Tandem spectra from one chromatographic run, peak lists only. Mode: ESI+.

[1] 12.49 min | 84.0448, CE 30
{53.0394, 1.38}
{55.0552, 24.62}
{56.0503, 20.50}
{56.9656, 1.67}
{71.0965, 2.90}
{71.9525, 1.41}
{84.0447, 100.00}

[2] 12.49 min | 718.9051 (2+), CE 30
{114.0553, 15.45}
{120.0812, 12.74}
{140.1441, 10.28}
{183.1497, 100.00}
{186.0879, 21.85}
{188.1024, 11.55}
{211.1450, 62.01}
{217.2762, 9.50}
{279.1711, 14.84}
{299.1344, 16.64}
{370.1701, 12.68}
{376.2213, 22.56}
{460.7561, 11.60}
{465.7493, 10.72}
{494.7919, 10.82}
{509.2892, 20.08}
{565.8251, 33.54}
{566.3360, 22.05}
{571.3285, 10.69}
{622.3705, 12.88}
{622.8715, 22.84}
{801.4344, 13.78}
{920.4951, 22.68}
{948.5070, 26.15}
{1033.5868, 85.01}
{1034.5790, 35.50}
{1061.5763, 31.32}
{1062.5940, 26.03}

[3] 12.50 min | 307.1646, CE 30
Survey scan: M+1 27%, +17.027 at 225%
{235.1319, 100.00}
{236.1371, 8.13}

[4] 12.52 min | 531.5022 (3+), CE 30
{140.1431, 100.00}
{141.1471, 10.41}
{267.1634, 4.15}
{418.2267, 4.58}
{615.5645, 7.19}
{671.1227, 9.73}
{671.6177, 6.59}
{672.1132, 4.48}
{687.5793, 4.74}
{706.8894, 4.87}
{727.1733, 9.02}
{728.1786, 5.47}
{782.3508, 4.72}
{817.7761, 5.35}
{1062.9554, 6.35}
{1089.9855, 6.38}
{1090.9760, 6.38}
{1091.9678, 5.30}
{1175.0758, 6.06}
{1202.0847, 9.12}
{1203.1132, 13.46}
{1204.1033, 5.76}
{1229.0951, 5.26}
{1314.2390, 14.55}
{1315.2338, 10.41}

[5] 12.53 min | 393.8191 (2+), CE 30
{57.0709, 12.32}
{58.0660, 86.18}
{71.4057, 4.79}
{88.0763, 9.34}
{89.0605, 4.39}
{99.0443, 3.45}
{113.0603, 3.31}
{140.1440, 100.00}
{141.1471, 9.14}
{349.1808, 5.21}
{352.2456, 13.45}
{491.3878, 15.09}
{492.3790, 3.54}
{603.5047, 12.55}
{604.5043, 4.50}
{771.4861, 3.72}

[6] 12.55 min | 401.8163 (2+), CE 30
{57.0709, 14.20}
{58.0659, 79.64}
{69.8526, 9.14}
{83.0862, 4.10}
{84.0813, 2.17}
{88.0763, 3.22}
{97.1017, 2.30}
{111.0810, 2.18}
{140.1439, 100.00}
{141.1471, 6.29}
{169.0871, 2.31}
{175.0963, 2.41}
{189.1121, 2.16}
{299.2767, 4.10}
{368.2397, 14.47}
{479.3783, 3.92}
{480.3613, 8.37}
{481.3655, 2.33}
{507.3774, 14.05}
{508.3857, 4.79}
{533.3969, 2.01}
{591.5092, 5.00}
{618.5156, 4.31}
{619.4976, 17.00}
{620.5045, 5.26}

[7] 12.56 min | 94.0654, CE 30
{53.0394, 4.04}
{61.0293, 5.22}
{67.0552, 6.26}
{94.0657, 100.00}

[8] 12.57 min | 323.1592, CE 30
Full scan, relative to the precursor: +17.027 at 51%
{57.0709, 4.01}
{175.1117, 2.72}
{235.1319, 100.00}
{236.1365, 5.80}

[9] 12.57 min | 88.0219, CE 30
{56.0503, 4.97}
{60.0818, 3.05}
{68.0504, 2.63}
{69.0707, 5.03}
{70.0662, 100.00}
{72.9988, 9.42}

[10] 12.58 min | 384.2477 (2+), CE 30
{57.0705, 13.56}
{58.0660, 44.63}
{59.0499, 77.25}
{69.1814, 9.74}
{70.7177, 9.95}
{71.9195, 17.31}
{83.0862, 10.44}
{88.0763, 12.29}
{89.0606, 100.00}
{113.0591, 21.84}
{116.1067, 10.01}
{124.1126, 14.39}
{125.0967, 24.24}
{128.1093, 9.33}
{135.0804, 11.12}
{140.1441, 28.71}
{142.1222, 46.22}
{158.1169, 44.14}
{169.0871, 9.00}
{171.1027, 10.52}
{188.1269, 10.91}
{246.1713, 41.46}
{264.1817, 13.98}
{282.2444, 37.26}
{468.3340, 9.94}
{554.6451, 9.52}
{571.8600, 9.53}
{725.9289, 10.57}

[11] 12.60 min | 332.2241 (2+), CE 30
{57.0345, 10.23}
{58.0660, 77.69}
{59.0502, 5.60}
{69.0708, 11.66}
{70.0806, 9.59}
{72.0817, 7.39}
{83.0862, 6.09}
{88.0763, 5.47}
{89.0605, 5.41}
{98.0966, 13.67}
{109.1014, 13.57}
{113.0602, 13.50}
{116.0709, 20.41}
{117.0736, 10.33}
{126.1273, 27.78}
{127.1126, 4.39}
{131.0882, 5.17}
{135.0833, 5.19}
{140.1440, 63.67}
{141.1471, 5.39}
{144.1394, 6.93}
{158.1172, 100.00}
{159.1213, 9.49}
{175.1117, 4.01}
{176.1291, 9.22}
{221.1174, 4.14}
{603.5477, 10.28}
{604.5466, 4.21}

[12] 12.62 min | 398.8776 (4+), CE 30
{140.1431, 100.00}
{141.1455, 7.70}
{282.2444, 4.72}
{447.7463, 3.85}
{448.0789, 4.02}
{545.4891, 11.24}
{545.9886, 6.11}
{601.5552, 17.16}
{602.0626, 13.99}
{602.5636, 4.27}
{615.0723, 4.27}
{657.6136, 9.83}
{658.1228, 8.48}
{658.6195, 3.00}
{671.1227, 3.41}
{671.6177, 3.81}
{923.8416, 3.13}
{950.8386, 6.83}
{1062.9506, 13.17}
{1063.9751, 8.57}
{1064.9633, 2.85}
{1088.9963, 3.02}
{1089.9855, 2.94}
{1175.0828, 12.23}
{1176.0698, 8.30}
{1177.1033, 3.43}
{1202.0847, 5.42}
{1203.1130, 3.08}

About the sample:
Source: Homo sapiens
Acquired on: Agilent 6545 QTOF
Genotype: KDM2B knockdown (shKDM2B)
Material: breast cancer cells
Strain: MDA-MB-231
Extract: 80% methanol
Run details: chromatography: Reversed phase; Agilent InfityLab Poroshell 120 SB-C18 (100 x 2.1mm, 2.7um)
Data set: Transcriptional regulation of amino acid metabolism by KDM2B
